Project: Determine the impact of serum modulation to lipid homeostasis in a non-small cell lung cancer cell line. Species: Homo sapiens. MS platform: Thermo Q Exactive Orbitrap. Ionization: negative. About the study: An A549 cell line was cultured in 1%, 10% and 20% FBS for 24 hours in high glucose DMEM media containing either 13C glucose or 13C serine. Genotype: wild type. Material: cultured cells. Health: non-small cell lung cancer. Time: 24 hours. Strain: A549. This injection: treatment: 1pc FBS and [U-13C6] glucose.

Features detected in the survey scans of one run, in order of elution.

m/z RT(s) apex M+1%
605.113 1029 1.2e5 -
954.292 1029 5.1e4 -
950.188 1029 8.7e4 -
215.033 1029 5.2e4 -
1054.213 1029 5.2e4 -
1077.191 1030 9.5e4 -
751.549 1030 8.9e4 75
835.555 1030 8.7e4 -
848.156 1030 7.9e4 -
305.079 1030 7.2e4 -
706.486 1030 5.7e4 -
757.537 1030 5.5e4 -
607.569 1030 5.0e4 -
1052.234 1030 4.4e4 -
885.169 1031 1.6e5 -
753.557 1031 6.5e4 -
747.536 1031 5.8e4 -
739.507 1031 1.9e5 46
802.303 1031 1.3e5 33
748.539 1031 4.9e4 -
804.486 1031 4.6e4 -
791.561 1032 2.4e5 -
1103.236 1032 1.5e5 -
749.542 1032 9.6e4 64
238.095 1032 7.2e4 -
312.291 1032 7.0e4 -
821.136 1032 2.0e5 -
568.119 1032 4.9e4 -
949.183 1033 1.4e5 -
777.585 1033 7.2e4 -
774.574 1033 5.5e4 -
644.469 1033 5.3e4 -
878.585 1033 4.9e4 -
733.140 1034 1.7e5 -
734.539 1034 9.9e4 43
771.524 1034 6.5e4 -
769.321 1034 6.4e4 -
776.582 1034 6.0e4 -
841.578 1034 5.5e4 -
990.200 1034 5.3e4 -
539.128 1034 4.4e4 -
888.188 1034 1.2e5 -
820.474 1034 4.5e4 -
491.106 1034 4.4e4 -
792.565 1035 1.1e5 -
826.557 1035 1.0e5 -
830.502 1035 1.0e5 50
778.567 1035 7.4e4 -
773.539 1035 1.9e5 -
619.570 1035 5.6e4 -
670.130 1035 4.4e4 -
744.503 1036 5.0e4 -
253.086 1037 5.2e4 -
1181.236 1037 9.9e4 -
1144.243 1037 8.8e4 -
811.588 1037 6.9e4 -
803.601 1037 6.6e4 -
784.570 1037 6.5e4 -
793.568 1037 5.5e4 -
545.099 1037 4.7e4 -
700.497 1038 6.0e4 -
782.562 1038 4.7e4 -
788.551 1038 2.2e5 48
579.537 1038 1.5e5 42
805.567 1038 9.1e4 -
735.571 1038 7.7e4 -
812.592 1038 6.2e4 -
863.166 1038 5.3e4 -
741.154 1038 4.4e4 -
813.595 1039 1.1e5 62
817.607 1040 9.6e4 -
783.565 1040 5.4e4 -
727.174 1040 4.8e4 -
831.584 1040 7.9e4 -
906.625 1040 4.6e4 -
819.615 1040 4.5e4 -
804.564 1041 1.5e5 -
795.502 1041 8.8e4 -
545.158 1041 4.6e4 -
802.303 1041 9.1e4 -
814.566 1041 6.9e4 -
439.416 1041 6.7e4 -
721.094 1041 5.6e4 -
529.053 1041 5.6e4 -
804.301 1041 5.3e4 -
629.158 1041 4.6e4 -
823.586 1042 1.9e5 53
820.576 1042 1.0e5 -
951.538 1042 9.3e4 55
795.183 1042 7.9e4 -
745.570 1042 6.9e4 -
1185.295 1042 5.9e4 -
697.583 1043 1.7e5 49
857.592 1043 9.5e4 -
877.531 1043 8.1e4 -
1077.220 1043 7.1e4 -
918.556 1043 6.4e4 -
777.172 1043 5.3e4 -
827.599 1043 2.6e5 41
825.593 1043 2.3e5 56
869.631 1043 2.0e5 -
699.589 1043 1.9e5 45
831.534 1043 1.5e5 -
873.519 1043 1.2e5 57
636.132 1043 7.6e4 -
453.432 1043 7.0e4 -
832.550 1043 6.7e4 -
1089.228 1043 6.4e4 -
847.160 1043 5.4e4 -
862.608 1044 2.3e5 -
695.576 1044 1.5e5 44
821.579 1044 1.4e5 51
815.169 1044 7.8e4 -
950.187 1044 6.5e4 -
805.167 1044 6.0e4 -
467.447 1044 5.4e4 -
693.569 1044 8.1e4 -
703.603 1044 7.2e4 -
719.133 1044 6.5e4 -
949.227 1044 6.3e4 -
493.086 1044 6.2e4 -
479.070 1044 5.4e4 -
1077.726 1044 4.9e4 -
939.666 1045 1.0e5 -
939.205 1045 6.2e4 -
748.311 1045 1.0e5 -
828.556 1045 1.0e5 -
831.612 1045 9.4e4 -
824.543 1045 5.7e4 -
593.067 1045 5.1e4 -
843.607 1046 1.5e5 -
891.634 1046 1.2e5 -
893.641 1046 1.1e5 -
836.289 1046 1.1e5 -
1001.240 1046 1.1e5 -
693.522 1046 8.0e4 -
947.582 1046 5.6e4 -
690.512 1047 1.4e5 51
841.600 1047 1.2e5 66
837.587 1047 1.1e5 73
711.582 1047 9.0e4 -
1100.259 1047 8.4e4 -
649.144 1047 8.2e4 -
895.647 1047 7.9e4 -
1013.175 1047 7.0e4 -
702.552 1047 6.8e4 -
701.549 1047 6.6e4 -
821.533 1047 1.3e5 62
826.549 1047 1.1e5 -
961.200 1047 9.1e4 -
825.546 1047 8.4e4 -
703.556 1047 8.0e4 -
707.569 1047 7.7e4 -
825.192 1047 7.0e4 -
818.522 1048 2.4e5 65
831.566 1048 1.8e5 60
830.562 1048 1.4e5 -
829.559 1048 1.2e5 -
845.613 1048 1.0e5 -
847.620 1048 8.1e4 -
704.558 1048 7.8e4 -
545.098 1048 7.8e4 -
892.637 1048 6.0e4 -
1153.241 1048 5.9e4 -
700.546 1048 5.9e4 -
835.578 1048 1.4e5 60
740.505 1048 1.2e5 -
839.593 1048 9.9e4 80
705.562 1048 9.7e4 -
827.552 1048 9.1e4 -
794.170 1048 7.6e4 -
715.596 1048 6.9e4 -
1109.733 1048 6.6e4 -
952.202 1048 6.1e4 -
629.158 1048 5.7e4 -
1053.209 1049 6.6e4 -
834.573 1049 1.2e5 -
900.287 1049 9.4e4 -
833.172 1049 7.8e4 -
868.312 1050 1.1e5 -
811.177 1050 9.1e4 -
731.169 1050 8.0e4 -
808.556 1051 1.5e5 65
604.530 1051 1.4e5 -
912.527 1051 1.1e5 -
735.591 1051 8.7e4 -
875.191 1051 8.6e4 -
850.632 1051 8.6e4 -
491.106 1051 6.8e4 -
720.541 1052 1.1e5 70
726.562 1052 1.0e5 -
677.140 1052 8.1e4 -
545.157 1052 6.2e4 -
838.260 1052 2.5e5 -
769.533 1052 2.2e5 58
727.565 1052 1.6e5 -
870.625 1052 1.1e5 -
603.142 1052 9.6e4 -
840.257 1052 8.6e4 -
507.101 1052 8.3e4 -
1057.208 1052 7.9e4 -
725.558 1053 1.0e5 -
741.612 1053 9.7e4 -
732.502 1053 9.6e4 -
927.579 1053 8.0e4 -
467.447 1053 6.9e4 -
913.531 1053 5.6e4 -
719.538 1054 2.5e5 -
729.572 1054 2.2e5 55
871.629 1054 1.7e5 55
733.585 1054 1.3e5 -
728.569 1054 1.3e5 -
875.643 1054 9.8e4 -
539.128 1054 5.9e4 -
737.199 1054 1.6e5 -
768.318 1054 1.1e5 -
951.243 1054 8.2e4 86
656.162 1054 6.3e4 -
773.551 1055 2.1e5 78
771.544 1055 1.1e5 71
613.127 1055 7.4e4 -
743.619 1055 7.2e4 -
425.364 1055 6.8e4 -
941.182 1055 6.0e4 -
789.318 1055 8.2e4 -
730.157 1055 6.9e4 -
885.605 1056 1.7e5 -
766.301 1056 1.4e5 -
717.531 1056 1.4e5 -
821.296 1056 1.4e5 -
888.567 1056 8.3e4 -
999.261 1056 7.9e4 -
733.140 1056 5.9e4 -
795.548 1056 2.4e5 76
224.028 1056 1.0e5 -
882.594 1056 8.6e4 -
745.554 1057 2.1e5 46
897.566 1057 1.1e5 -
1177.249 1057 1.1e5 -
801.573 1057 8.9e4 -
835.677 1058 2.6e5 25
834.592 1058 2.4e5 -
883.597 1058 1.7e5 57
845.181 1058 1.0e5 -
383.353 1058 1.0e5 -
1090.256 1058 8.9e4 102
667.155 1058 8.7e4 -
743.547 1058 8.2e4 -
225.025 1058 7.0e4 -
744.568 1058 1.4e5 65
764.636 1058 9.2e4 -
886.608 1058 8.7e4 -
816.538 1058 7.8e4 -
832.586 1059 2.1e5 -
871.559 1059 2.0e5 -
894.555 1059 1.6e5 59
822.567 1059 8.5e4 -
719.133 1059 8.4e4 -
1177.286 1059 2.4e5 -
742.544 1059 1.7e5 -
887.612 1059 1.3e5 51
1121.281 1059 8.6e4 -
909.605 1059 8.0e4 -
941.554 1059 7.4e4 -
837.684 1060 1.0e5 -
923.583 1060 1.0e5 -
282.280 1060 8.4e4 -
545.098 1060 8.1e4 -
726.562 1060 7.3e4 -
553.124 1060 6.3e4 -
862.618 1060 5.9e4 -
728.529 1060 1.4e5 -
588.150 1060 9.5e4 -
718.147 1060 7.5e4 -
865.629 1061 2.3e5 67
727.526 1061 1.8e5 -
863.623 1061 1.4e5 87
791.501 1061 1.3e5 -
810.571 1061 1.3e5 -
920.573 1061 1.1e5 -
825.191 1061 7.3e4 -
649.144 1061 6.7e4 -
871.649 1062 1.2e5 -
1057.267 1062 8.7e4 -
1141.739 1062 8.2e4 -
809.177 1062 7.5e4 -
507.121 1062 7.0e4 -
701.540 1062 2.1e5 -
715.587 1062 1.1e5 -
810.664 1062 1.0e5 -
778.275 1062 8.0e4 -
897.186 1062 7.1e4 -
593.066 1062 7.0e4 -
699.533 1063 2.0e5 -
700.537 1063 2.0e5 -
702.543 1063 1.6e5 -
697.527 1063 1.3e5 -
768.517 1063 1.1e5 -
707.560 1063 1.0e5 -
750.514 1063 8.8e4 -
694.516 1063 8.2e4 -
717.594 1063 7.6e4 -
703.547 1063 2.3e5 53
698.530 1063 1.8e5 -
767.561 1063 1.1e5 -
777.283 1063 1.1e5 -
696.523 1063 1.1e5 -
709.567 1063 1.0e5 -
711.573 1063 9.9e4 -
814.507 1063 7.1e4 -
864.567 1064 2.0e5 58
879.603 1064 1.0e5 -
850.562 1064 8.9e4 -
766.302 1064 8.7e4 -
859.197 1064 7.6e4 -
872.562 1065 9.5e4 -
1193.278 1065 8.7e4 -
695.520 1065 8.1e4 -
713.580 1065 8.9e4 -
623.129 1065 8.6e4 -
803.204 1065 7.6e4 -
875.191 1066 9.4e4 -
1121.222 1066 8.1e4 -
885.148 1066 7.2e4 -
909.194 1066 7.0e4 -
723.542 1066 2.1e5 -
882.614 1066 9.6e4 -
747.543 1067 2.5e5 -
722.538 1067 2.5e5 -
782.501 1067 1.7e5 55
721.535 1067 1.4e5 -
777.681 1067 2.1e5 -
746.539 1067 1.6e5 -
745.536 1067 1.6e5 -
733.575 1067 1.5e5 -
711.511 1067 1.2e5 -
785.511 1067 8.6e4 -
753.600 1068 2.3e5 43
806.502 1068 2.1e5 54
779.688 1068 1.2e5 -
848.326 1068 1.1e5 -
885.212 1068 8.6e4 -
809.511 1068 8.1e4 -
719.132 1068 7.2e4 -
748.547 1069 2.6e5 -
613.127 1069 6.9e4 -
904.621 1069 2.4e5 -
895.591 1069 1.6e5 -
893.584 1069 1.2e5 -
897.598 1070 2.2e5 -
896.595 1070 1.8e5 -
894.588 1070 1.4e5 -
757.558 1070 1.1e5 -
768.317 1070 1.0e5 -
774.615 1070 8.8e4 -
772.608 1070 8.6e4 -
815.170 1070 7.6e4 -
772.557 1070 2.0e5 -
783.594 1070 1.8e5 -
781.637 1070 1.1e5 -
953.548 1070 8.9e4 -
906.628 1070 8.3e4 -
773.561 1071 2.0e5 -
779.630 1071 1.6e5 -
778.628 1071 8.4e4 -
774.564 1072 2.5e5 -
775.567 1072 2.4e5 -
835.527 1072 2.2e5 53
822.488 1072 1.3e5 -
776.620 1072 9.4e4 -
989.196 1072 7.8e4 -
1100.257 1072 7.5e4 -
545.157 1072 6.4e4 -
776.569 1072 2.6e5 -
899.581 1072 1.4e5 -
718.148 1072 1.2e5 -
900.287 1072 1.2e5 -
900.506 1072 1.1e5 -
699.533 1072 9.4e4 -
848.650 1072 8.9e4 -
725.527 1072 8.1e4 -
698.530 1073 8.5e4 -
821.136 1073 8.3e4 -
763.530 1073 1.6e5 -
789.546 1073 1.4e5 -
849.654 1073 1.1e5 -
507.101 1073 8.6e4 -
705.553 1073 7.8e4 -
786.535 1074 2.2e5 43
1071.193 1074 1.0e5 -
948.188 1074 9.0e4 -
797.154 1074 8.4e4 -
629.095 1074 8.2e4 -
884.174 1074 8.0e4 -
949.162 1074 7.4e4 -
822.568 1074 7.0e4 -
693.109 1074 9.2e4 -
925.182 1074 9.1e4 -
861.169 1074 7.6e4 -
1117.224 1074 7.3e4 -
